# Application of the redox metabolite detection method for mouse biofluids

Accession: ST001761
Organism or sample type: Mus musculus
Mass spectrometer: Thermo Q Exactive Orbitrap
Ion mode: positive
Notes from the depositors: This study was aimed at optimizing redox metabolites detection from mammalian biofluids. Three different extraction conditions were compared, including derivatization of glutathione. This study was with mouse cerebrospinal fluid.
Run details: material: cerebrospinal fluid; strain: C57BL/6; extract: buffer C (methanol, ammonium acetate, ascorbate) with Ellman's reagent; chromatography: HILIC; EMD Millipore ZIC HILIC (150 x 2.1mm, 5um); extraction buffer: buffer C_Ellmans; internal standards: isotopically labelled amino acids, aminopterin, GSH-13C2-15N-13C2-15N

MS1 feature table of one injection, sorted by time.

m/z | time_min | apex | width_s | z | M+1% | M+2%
144.175 | 5.01 | 1.9e4 | 16 | - | - | -
229.154 | 5.03 | 8.0e4 | 19 | - | - | -
466.907 | 5.03 | 5.8e4 | 59 | - | - | -
656.581 | 5.03 | 5.5e4 | 92 | - | - | -
400.305 | 5.03 | 4.9e4 | 57 | - | - | -
546.463 | 5.03 | 4.5e4 | 189 | - | - | -
225.196 | 5.03 | 4.2e4 | 95 | - | - | -
366.175 | 5.03 | 3.8e4 | 22 | - | - | -
808.736 | 5.03 | 3.7e4 | 57 | - | - | -
270.315 | 5.03 | 3.7e4 | 108 | - | - | -
198.112 | 5.03 | 3.4e4 | 57 | - | - | -
159.121 | 5.03 | 3.2e4 | 13 | - | - | -
600.467 | 5.03 | 3.2e4 | 43 | - | - | -
278.268 | 5.03 | 2.9e4 | 38 | - | - | -
188.129 | 5.03 | 2.8e4 | 37 | - | - | -
91.054 | 5.03 | 2.7e4 | 12 | - | - | -
169.085 | 5.03 | 2.6e4 | 12 | - | - | -
682.596 | 5.03 | 2.6e4 | 31 | - | - | -
293.195 | 5.03 | 2.5e4 | 52 | - | - | -
821.741 | 5.03 | 2.3e4 | 12 | - | - | -
154.086 | 5.03 | 2.3e4 | 12 | - | - | -
584.472 | 5.03 | 2.0e4 | 13 | - | - | -
308.117 | 5.06 | 7.5e4 | 35 | - | - | -
394.207 | 5.06 | 5.9e4 | 25 | - | - | -
301.139 | 5.06 | 5.1e4 | 19 | - | - | -
879.817 | 5.06 | 3.5e4 | 35 | - | - | -
362.211 | 5.06 | 3.5e4 | 119 | - | - | -
332.999 | 5.06 | 2.9e4 | 43 | - | - | -
336.105 | 5.06 | 2.8e4 | 18 | - | - | -
138.091 | 5.06 | 2.7e4 | 22 | - | - | -
444.404 | 5.06 | 2.5e4 | 13 | - | - | -
712.643 | 5.06 | 2.5e4 | 32 | - | - | -
417.238 | 5.06 | 2.3e4 | 15 | - | - | -
372.318 | 5.06 | 2.2e4 | 18 | - | - | -
334.338 | 5.08 | 3.7e4 | 40 | - | - | -
782.959 | 5.08 | 3.4e4 | 40 | - | - | -
329.159 | 5.08 | 3.2e4 | 44 | - | - | -
193.159 | 5.08 | 3.1e4 | 43 | - | - | -
116.107 | 5.08 | 2.8e4 | 28 | - | - | -
241.128 | 5.11 | 1.1e5 | 21 | - | - | -
804.941 | 5.11 | 3.3e4 | 30 | - | - | -
118.068 | 5.11 | 3.0e4 | 62 | - | - | -
75.093 | 5.11 | 2.4e4 | 12 | - | - | -
150.027 | 5.13 | 4.4e4 | 404 | - | - | -
352.123 | 5.13 | 3.3e4 | 13 | - | - | -
312.228 | 5.13 | 2.5e4 | 19 | - | - | -
313.175 | 5.13 | 2.4e4 | 15 | - | - | -
384.253 | 5.13 | 2.1e4 | 21 | - | - | -
388.393 | 5.15 | 5.0e4 | 196 | - | - | -
836.767 | 5.15 | 3.6e4 | 86 | - | - | -
408.971 | 5.15 | 3.3e4 | 46 | - | - | -
170.117 | 5.15 | 2.6e4 | 59 | - | - | -
180.159 | 5.15 | 2.5e4 | 40 | - | - | -
157.122 | 5.15 | 2.4e4 | 25 | - | - | -
834.753 | 5.15 | 2.4e4 | 6 | - | - | -
263.110 | 5.18 | 4.1e4 | 18 | - | - | -
159.157 | 5.18 | 3.9e4 | 183 | - | - | -
426.209 | 5.18 | 3.8e4 | 101 | - | - | -
317.149 | 5.18 | 2.9e4 | 60 | - | - | -
279.180 | 5.18 | 2.2e4 | 18 | - | - | -
143.118 | 5.18 | 1.9e4 | 13 | - | - | -
154.086 | 5.20 | 2.9e4 | 18 | - | - | -
194.154 | 5.20 | 2.5e4 | 15 | - | - | -
658.508 | 5.20 | 2.5e4 | 15 | - | - | -
286.185 | 5.23 | 8.5e4 | 18 | - | - | -
824.767 | 5.23 | 3.9e4 | 81 | - | - | -
115.075 | 5.23 | 2.8e4 | 52 | - | - | -
879.817 | 5.23 | 2.7e4 | 49 | - | - | -
197.154 | 5.23 | 2.7e4 | 46 | - | - | -
473.103 | 5.23 | 2.6e4 | 16 | - | - | -
496.420 | 5.23 | 2.6e4 | 37 | - | - | -
102.055 | 5.23 | 2.6e4 | 15 | - | - | -
153.127 | 5.23 | 2.3e4 | 53 | - | - | -
112.039 | 5.23 | 2.2e4 | 12 | - | - | -
112.050 | 5.25 | 8.6e4 | 21 | - | - | -
315.164 | 5.25 | 6.9e4 | 16 | - | - | -
220.182 | 5.25 | 3.1e4 | 67 | - | - | -
256.175 | 5.25 | 2.7e4 | 27 | - | - | -
425.364 | 5.25 | 2.1e4 | 7 | - | - | -
838.912 | 5.28 | 1.1e5 | 80 | - | - | -
169.170 | 5.28 | 3.5e4 | 89 | - | - | -
159.028 | 5.28 | 3.0e4 | 13 | - | - | -
155.081 | 5.28 | 2.7e4 | 22 | - | - | -
167.081 | 5.28 | 2.7e4 | 27 | - | - | -
185.117 | 5.28 | 2.6e4 | 30 | - | - | -
143.154 | 5.30 | 5.3e4 | 66 | - | - | -
464.144 | 5.30 | 2.5e4 | 10 | - | - | -
740.674 | 5.30 | 2.2e4 | 9 | - | - | -
792.705 | 5.30 | 1.9e4 | 13 | - | - | -
759.220 | 5.33 | 2.7e4 | 7 | - | - | -
360.222 | 5.35 | 3.8e4 | 21 | - | - | -
573.491 | 5.38 | 8.6e4 | 186 | - | - | -
358.201 | 5.38 | 3.2e4 | 74 | - | - | -
473.102 | 5.38 | 2.6e4 | 12 | - | - | -
139.075 | 5.38 | 2.3e4 | 10 | - | - | -
472.339 | 5.40 | 6.6e4 | 108 | - | - | -
312.362 | 5.40 | 6.0e4 | 78 | - | - | -
129.066 | 5.40 | 5.9e4 | 24 | - | - | -
337.146 | 5.40 | 5.8e4 | 25 | - | - | -
425.287 | 5.40 | 5.6e4 | 68 | - | - | -
475.012 | 5.40 | 4.6e4 | 28 | - | - | -
239.175 | 5.40 | 4.3e4 | 19 | - | - | -
122.096 | 5.40 | 3.3e4 | 38 | - | - | -
439.382 | 5.40 | 2.2e4 | 12 | - | - | -
305.171 | 5.40 | 2.1e4 | 18 | - | - | -
237.169 | 5.43 | 3.5e4 | 198 | - | - | -
90.091 | 5.43 | 3.2e4 | 77 | - | - | -
332.005 | 5.43 | 2.7e4 | 25 | - | - | -
344.227 | 5.43 | 2.1e4 | 21 | - | - | -
275.164 | 5.43 | 1.8e4 | 9 | - | - | -
116.107 | 5.45 | 3.0e4 | 37 | - | - | -
304.205 | 5.45 | 2.0e4 | 33 | - | - | -
417.238 | 5.45 | 1.8e4 | 12 | - | - | -
346.310 | 5.47 | 3.0e4 | 44 | - | - | -
410.186 | 5.47 | 2.6e4 | 27 | - | - | -
356.221 | 5.47 | 2.5e4 | 46 | - | - | -
172.141 | 5.47 | 2.3e4 | 19 | - | - | -
631.051 | 5.47 | 1.9e4 | 6 | - | - | -
416.373 | 5.50 | 8.0e4 | 171 | 1 | 29 | -
444.308 | 5.50 | 3.3e4 | 40 | - | - | -
906.842 | 5.50 | 3.3e4 | 28 | - | - | -
932.858 | 5.50 | 3.1e4 | 75 | - | - | -
109.101 | 5.50 | 3.0e4 | 27 | - | - | -
278.269 | 5.50 | 2.8e4 | 42 | - | - | -
277.237 | 5.50 | 2.5e4 | 33 | - | - | -
431.384 | 5.52 | 6.6e4 | 168 | - | - | -
111.055 | 5.52 | 6.2e4 | 22 | - | - | -
117.139 | 5.52 | 5.5e4 | 22 | - | - | -
449.293 | 5.52 | 3.8e4 | 52 | - | - | -
149.013 | 5.52 | 2.9e4 | 36 | - | - | -
131.085 | 5.52 | 2.4e4 | 52 | - | - | -
180.110 | 5.52 | 2.4e4 | 24 | - | - | -
121.072 | 5.52 | 2.3e4 | 9 | - | - | -
181.040 | 5.52 | 2.1e4 | 9 | - | - | -
111.117 | 5.52 | 1.9e4 | 19 | - | - | -
460.269 | 5.55 | 7.6e4 | 156 | - | - | -
437.345 | 5.55 | 7.5e4 | 67 | - | - | -
408.272 | 5.55 | 6.6e4 | 61 | - | - | -
374.062 | 5.55 | 5.7e4 | 155 | - | - | -
411.181 | 5.55 | 3.6e4 | 24 | - | - | -
333.299 | 5.55 | 3.1e4 | 153 | - | - | -
360.977 | 5.55 | 2.9e4 | 28 | - | - | -
120.044 | 5.55 | 2.9e4 | 70 | - | - | -
273.253 | 5.55 | 2.7e4 | 31 | - | - | -
376.059 | 5.55 | 2.1e4 | 12 | - | - | -
136.076 | 5.55 | 1.9e4 | 9 | - | - | -
708.512 | 5.55 | 1.8e4 | 21 | - | - | -
96.044 | 5.55 | 1.7e4 | 16 | - | - | -
852.887 | 5.57 | 8.3e4 | 68 | - | - | -
262.165 | 5.57 | 3.3e4 | 43 | - | - | -
220.177 | 5.57 | 3.0e4 | 95 | - | - | -
173.119 | 5.57 | 3.0e4 | 15 | - | - | -
165.062 | 5.57 | 2.5e4 | 13 | - | - | -
75.093 | 5.57 | 2.4e4 | 9 | - | - | -
250.051 | 5.57 | 2.4e4 | 16 | - | - | -
160.120 | 5.57 | 1.7e4 | 7 | - | - | -
372.065 | 5.60 | 6.5e4 | 59 | - | - | -
658.509 | 5.60 | 2.7e4 | 34 | - | - | -
294.263 | 5.60 | 1.8e4 | 22 | - | - | -
138.116 | 5.65 | 8.0e4 | 48 | - | - | -
285.200 | 5.65 | 4.2e4 | 62 | - | - | -
211.169 | 5.65 | 3.4e4 | 80 | - | - | -
159.076 | 5.65 | 3.4e4 | 19 | - | - | -
853.889 | 5.65 | 3.2e4 | 43 | - | - | -
154.086 | 5.65 | 2.7e4 | 40 | - | - | -
221.138 | 5.65 | 1.8e4 | 12 | - | - | -
166.097 | 5.67 | 4.9e4 | 189 | - | - | -
931.850 | 5.67 | 4.6e4 | 80 | - | - | -
217.107 | 5.67 | 3.0e4 | 25 | - | - | -
616.477 | 5.67 | 2.9e4 | 25 | - | - | -
820.737 | 5.67 | 2.7e4 | 19 | - | - | -
759.220 | 5.67 | 2.6e4 | 22 | - | - | -
322.258 | 5.67 | 2.6e4 | 27 | - | - | -
140.107 | 5.67 | 2.3e4 | 19 | - | - | -
766.690 | 5.67 | 2.2e4 | 10 | - | - | -
150.128 | 5.67 | 2.2e4 | 13 | - | - | -
138.091 | 5.67 | 2.1e4 | 15 | - | - | -
439.382 | 5.67 | 2.0e4 | 7 | - | - | -
628.550 | 5.70 | 5.3e4 | 102 | 1 | 39 | -
364.136 | 5.70 | 4.3e4 | 62 | - | - | -
287.221 | 5.70 | 3.0e4 | 61 | - | - | -
712.643 | 5.70 | 2.9e4 | 19 | - | - | -
242.284 | 5.70 | 2.5e4 | 16 | - | - | -
317.149 | 5.70 | 2.2e4 | 6 | - | - | -
181.122 | 5.70 | 2.1e4 | 16 | - | - | -
278.247 | 5.70 | 2.1e4 | 19 | - | - | -
684.612 | 5.72 | 4.4e4 | 103 | - | - | -
859.897 | 5.72 | 3.1e4 | 36 | - | - | -
172.097 | 5.72 | 3.1e4 | 65 | - | - | -
197.154 | 5.72 | 2.7e4 | 25 | - | - | -
461.272 | 5.72 | 2.5e4 | 27 | - | - | -
839.913 | 5.75 | 3.8e4 | 81 | - | - | -
74.060 | 5.75 | 2.8e4 | 31 | - | - | -
483.408 | 5.75 | 2.5e4 | 47 | - | - | -
121.101 | 5.75 | 2.4e4 | 12 | - | - | -
122.096 | 5.75 | 2.2e4 | 21 | - | - | -
289.273 | 5.77 | 4.0e4 | 265 | - | - | -
456.917 | 5.77 | 3.8e4 | 77 | - | - | -
142.086 | 5.77 | 3.2e4 | 97 | - | - | -
186.076 | 5.77 | 2.9e4 | 19 | - | - | -
139.075 | 5.77 | 2.8e4 | 45 | - | - | -
198.112 | 5.77 | 2.8e4 | 45 | - | - | -
180.102 | 5.77 | 2.4e4 | 13 | - | - | -
155.081 | 5.77 | 2.4e4 | 18 | - | - | -
239.128 | 5.77 | 2.3e4 | 10 | - | - | -
129.105 | 5.80 | 9.1e4 | 6 | - | - | -
451.936 | 5.80 | 4.9e4 | 21 | - | - | -
621.439 | 5.80 | 3.9e4 | 135 | - | - | -
535.265 | 5.80 | 3.4e4 | 48 | - | - | -
685.202 | 5.80 | 3.0e4 | 44 | - | - | -
300.201 | 5.80 | 2.9e4 | 101 | - | - | -
663.452 | 5.80 | 2.2e4 | 12 | - | - | -
256.175 | 5.82 | 3.1e4 | 10 | - | - | -
193.122 | 5.82 | 2.8e4 | 62 | - | - | -
464.143 | 5.82 | 2.7e4 | 39 | - | - | -
854.885 | 5.82 | 2.7e4 | 39 | - | - | -
152.071 | 5.82 | 2.3e4 | 13 | - | - | -
875.786 | 5.82 | 1.9e4 | 15 | - | - | -
151.075 | 5.82 | 1.8e4 | 10 | - | - | -
76.076 | 5.85 | 5.6e4 | 21 | - | - | -
341.218 | 5.85 | 3.4e4 | 15 | - | - | -
125.096 | 5.85 | 2.9e4 | 47 | - | - | -
475.952 | 5.85 | 2.9e4 | 40 | - | - | -
123.080 | 5.85 | 2.7e4 | 80 | - | - | -
657.585 | 5.85 | 2.5e4 | 53 | - | - | -
808.737 | 5.85 | 2.5e4 | 27 | - | - | -
332.005 | 5.85 | 2.4e4 | 19 | - | - | -
477.397 | 5.87 | 3.8e4 | 177 | - | - | -
240.180 | 5.87 | 3.2e4 | 42 | - | - | -
191.111 | 5.87 | 3.2e4 | 55 | - | - | -
601.522 | 5.87 | 3.1e4 | 95 | - | - | -
314.146 | 5.87 | 3.0e4 | 68 | - | - | -
213.196 | 5.87 | 2.7e4 | 19 | - | - | -
79.021 | 5.87 | 2.5e4 | 28 | - | - | -
200.201 | 5.87 | 2.4e4 | 12 | - | - | -
87.092 | 5.87 | 2.2e4 | 13 | - | - | -
75.093 | 5.87 | 2.2e4 | 9 | - | - | -
126.091 | 5.87 | 2.0e4 | 10 | - | - | -
169.086 | 5.90 | 2.6e4 | 22 | - | - | -
128.071 | 5.90 | 2.3e4 | 9 | - | - | -
144.175 | 5.92 | 2.9e4 | 45 | - | - | -
138.091 | 5.92 | 1.9e4 | 6 | - | - | -
291.069 | 5.95 | 9.5e4 | 25 | - | - | -
141.051 | 5.95 | 2.9e4 | 70 | - | - | -
127.073 | 5.97 | 1.1e5 | 21 | - | - | -
168.123 | 5.97 | 3.5e4 | 259 | - | - | -
196.126 | 5.99 | 2.8e4 | 51 | - | - | -
172.060 | 5.99 | 2.0e4 | 13 | - | - | -
269.088 | 6.02 | 1.1e5 | 19 | - | - | -
188.129 | 6.02 | 2.7e4 | 27 | - | - | -
421.960 | 6.02 | 2.7e4 | 13 | - | - | -
759.220 | 6.02 | 2.5e4 | 9 | - | - | -
238.180 | 6.02 | 2.4e4 | 16 | - | - | -
86.096 | 6.04 | 1.1e5 | 24 | - | - | -
449.349 | 6.04 | 4.9e4 | 16 | - | - | -
231.097 | 6.04 | 3.4e4 | 28 | - | - | -
269.124 | 6.04 | 2.7e4 | 12 | - | - | -
268.190 | 6.04 | 2.4e4 | 30 | - | - | -
214.191 | 6.04 | 2.1e4 | 9 | - | - | -
352.305 | 6.04 | 1.9e4 | 10 | - | - | -
230.175 | 6.04 | 1.7e4 | 19 | - | - | -
858.896 | 6.07 | 6.7e4 | 50 | - | - | -
632.970 | 6.07 | 4.4e4 | 24 | - | - | -
185.117 | 6.07 | 2.7e4 | 27 | - | - | -
665.465 | 6.07 | 2.7e4 | 31 | - | - | -
242.284 | 6.07 | 2.4e4 | 15 | - | - | -
630.048 | 6.09 | 8.7e4 | 87 | - | - | -
247.226 | 6.09 | 2.6e4 | 71 | - | - | -
293.195 | 6.09 | 2.6e4 | 30 | - | - | -
279.046 | 6.09 | 2.5e4 | 31 | - | - | -
133.133 | 6.09 | 2.1e4 | 12 | - | - | -
129.105 | 6.14 | 2.4e4 | 7 | - | - | -
180.110 | 6.14 | 2.2e4 | 9 | - | - | -
272.258 | 6.14 | 2.0e4 | 9 | - | - | -
317.149 | 6.14 | 2.0e4 | 28 | - | - | -
133.072 | 6.17 | 5.2e4 | 15 | - | - | -
74.098 | 6.17 | 3.8e4 | 13 | - | - | -
160.181 | 6.17 | 2.5e4 | 12 | - | - | -
167.081 | 6.17 | 2.4e4 | 16 | - | - | -
138.091 | 6.17 | 2.4e4 | 7 | - | - | -
361.222 | 6.17 | 2.3e4 | 12 | - | - | -
417.376 | 6.17 | 2.2e4 | 10 | - | - | -
157.122 | 6.17 | 2.1e4 | 13 | - | - | -
155.054 | 6.19 | 1.0e5 | 16 | - | - | -
167.048 | 6.19 | 3.9e4 | 19 | - | - | -
736.943 | 6.19 | 3.6e4 | 21 | - | - | -
170.117 | 6.19 | 2.2e4 | 12 | - | - | -
186.149 | 6.22 | 4.3e4 | 270 | - | - | -
142.035 | 6.22 | 4.0e4 | 34 | - | - | -
422.383 | 6.22 | 3.0e4 | 27 | - | - | -
116.107 | 6.24 | 3.7e4 | 100 | - | - | -
158.012 | 6.24 | 2.8e4 | 7 | - | - | -
141.139 | 6.24 | 2.6e4 | 104 | - | - | -
357.115 | 6.27 | 6.1e4 | 6 | - | - | -
197.165 | 6.27 | 4.7e4 | 13 | - | - | -
828.921 | 6.27 | 3.5e4 | 7 | - | - | -
759.220 | 6.27 | 3.4e4 | 25 | - | - | -
124.024 | 6.27 | 3.2e4 | 22 | - | - | -
129.139 | 6.27 | 3.2e4 | 58 | - | - | -
206.077 | 6.27 | 3.1e4 | 9 | - | - | -
127.075 | 6.27 | 2.3e4 | 46 | - | - | -
236.113 | 6.27 | 2.1e4 | 24 | - | - | -
784.958 | 6.29 | 1.1e5 | 19 | 1 | 38 | -
442.037 | 6.29 | 1.1e5 | 4 | - | - | -
111.092 | 6.29 | 1.0e5 | 6 | - | - | -
240.096 | 6.29 | 8.5e4 | 7 | - | - | -
528.998 | 6.29 | 8.3e4 | 10 | - | - | -
754.984 | 6.29 | 8.1e4 | 6 | - | - | -
241.079 | 6.29 | 8.0e4 | 9 | - | - | -
198.087 | 6.29 | 7.6e4 | 10 | - | - | -
140.002 | 6.29 | 6.6e4 | 22 | - | - | -
380.191 | 6.29 | 6.2e4 | 6 | - | - | -
412.063 | 6.29 | 5.5e4 | 15 | - | - | -
410.073 | 6.29 | 5.1e4 | 31 | - | - | -
134.117 | 6.29 | 3.4e4 | 30 | - | - | -
202.071 | 6.29 | 3.1e4 | 13 | - | - | -
186.160 | 6.29 | 2.9e4 | 42 | - | - | -
183.061 | 6.29 | 2.7e4 | 15 | - | - | -
428.084 | 6.29 | 2.6e4 | 13 | - | - | -
344.227 | 6.29 | 2.3e4 | 12 | - | - | -
127.086 | 6.29 | 2.3e4 | 13 | - | - | -
116.071 | 6.29 | 2.2e4 | 16 | - | - | -
168.011 | 6.32 | 1.1e5 | 9 | - | - | -
492.960 | 6.32 | 5.1e4 | 7 | - | - | -
201.087 | 6.32 | 5.0e4 | 12 | - | - | -
430.001 | 6.32 | 3.9e4 | 9 | - | - | -
146.060 | 6.32 | 3.4e4 | 19 | - | - | -
128.071 | 6.32 | 3.3e4 | 25 | - | - | -
473.102 | 6.32 | 2.4e4 | 27 | - | - | -
217.107 | 6.32 | 2.4e4 | 25 | - | - | -
354.039 | 6.34 | 1.1e5 | 9 | - | - | -
104.053 | 6.34 | 1.1e5 | 9 | - | - | -
230.066 | 6.34 | 8.0e4 | 7 | - | - | -
144.065 | 6.34 | 7.3e4 | 46 | - | - | -
229.081 | 6.34 | 7.2e4 | 6 | - | - | -
559.998 | 6.34 | 7.1e4 | 7 | - | - | -
140.044 | 6.34 | 6.9e4 | 9 | - | - | -
146.081 | 6.34 | 4.4e4 | 9 | - | - | -
157.071 | 6.34 | 4.2e4 | 13 | - | - | -
155.075 | 6.34 | 4.0e4 | 10 | - | - | -
127.050 | 6.34 | 3.4e4 | 10 | - | - | -
99.055 | 6.34 | 3.4e4 | 90 | - | - | -
330.118 | 6.34 | 2.7e4 | 7 | - | - | -
171.076 | 6.37 | 5.0e4 | 10 | - | - | -
536.968 | 6.37 | 3.5e4 | 7 | - | - | -
162.112 | 6.37 | 3.4e4 | 18 | - | - | -
84.044 | 6.37 | 3.4e4 | 9 | - | - | -
184.108 | 6.37 | 2.7e4 | 18 | - | - | -
74.060 | 6.37 | 2.4e4 | 22 | - | - | -
234.144 | 6.39 | 6.4e4 | 10 | - | - | -
129.066 | 6.39 | 5.1e4 | 13 | - | - | -
189.148 | 6.39 | 3.1e4 | 253 | - | - | -
168.138 | 6.39 | 2.4e4 | 12 | - | - | -
176.038 | 6.42 | 3.5e4 | 7 | - | - | -
115.075 | 6.42 | 2.8e4 | 39 | - | - | -
111.055 | 6.42 | 2.4e4 | 66 | - | - | -
566.942 | 6.44 | 9.3e4 | 9 | - | - | -
612.999 | 6.44 | 7.6e4 | 15 | - | - | -
150.121 | 6.44 | 4.1e4 | 199 | - | - | -
931.849 | 6.44 | 2.7e4 | 19 | - | - | -
160.120 | 6.44 | 2.6e4 | 13 | - | - | -
874.782 | 6.44 | 2.5e4 | 24 | - | - | -
361.221 | 6.44 | 2.4e4 | 7 | - | - | -
185.154 | 6.44 | 2.2e4 | 12 | - | - | -
304.204 | 6.44 | 2.1e4 | 12 | - | - | -
318.950 | 6.47 | 6.9e4 | 7 | - | - | -
191.111 | 6.47 | 4.8e4 | 81 | - | - | -
186.944 | 6.47 | 4.0e4 | 7 | - | - | -
275.258 | 6.47 | 3.2e4 | 145 | - | - | -
332.999 | 6.47 | 3.1e4 | 73 | - | - | -
118.068 | 6.47 | 2.9e4 | 115 | - | - | -
167.081 | 6.47 | 2.1e4 | 21 | - | - | -
384.978 | 6.49 | 6.5e4 | 12 | - | - | -
183.102 | 6.49 | 3.4e4 | 259 | - | - | -
326.378 | 6.49 | 3.0e4 | 31 | - | - | -
170.117 | 6.49 | 2.6e4 | 22 | - | - | -
346.310 | 6.49 | 2.6e4 | 36 | - | - | -
654.565 | 6.49 | 2.3e4 | 19 | - | - | -
336.105 | 6.49 | 2.3e4 | 12 | - | - | -
464.144 | 6.49 | 2.0e4 | 15 | - | - | -
112.050 | 6.52 | 7.8e4 | 19 | - | - | -
121.040 | 6.52 | 7.8e4 | 21 | - | - | -
155.154 | 6.52 | 6.7e4 | 31 | - | - | -
496.420 | 6.52 | 3.1e4 | 51 | - | - | -
566.035 | 6.52 | 2.8e4 | 15 | - | - | -
878.812 | 6.52 | 2.7e4 | 19 | - | - | -
632.969 | 6.52 | 2.6e4 | 25 | - | - | -
140.107 | 6.52 | 2.3e4 | 13 | - | - | -
127.112 | 6.52 | 2.3e4 | 12 | - | - | -
193.159 | 6.52 | 2.1e4 | 12 | - | - | -
445.335 | 6.52 | 1.9e4 | 24 | - | - | -
518.432 | 6.54 | 4.9e4 | 90 | - | - | -
449.293 | 6.54 | 3.2e4 | 36 | - | - | -
214.191 | 6.54 | 2.9e4 | 49 | - | - | -
273.253 | 6.54 | 2.9e4 | 19 | - | - | -
189.123 | 6.54 | 2.8e4 | 37 | - | - | -
143.118 | 6.54 | 2.6e4 | 10 | - | - | -
239.128 | 6.54 | 2.4e4 | 28 | - | - | -
493.408 | 6.57 | 4.9e4 | 87 | - | - | -
169.170 | 6.57 | 3.9e4 | 87 | - | - | -
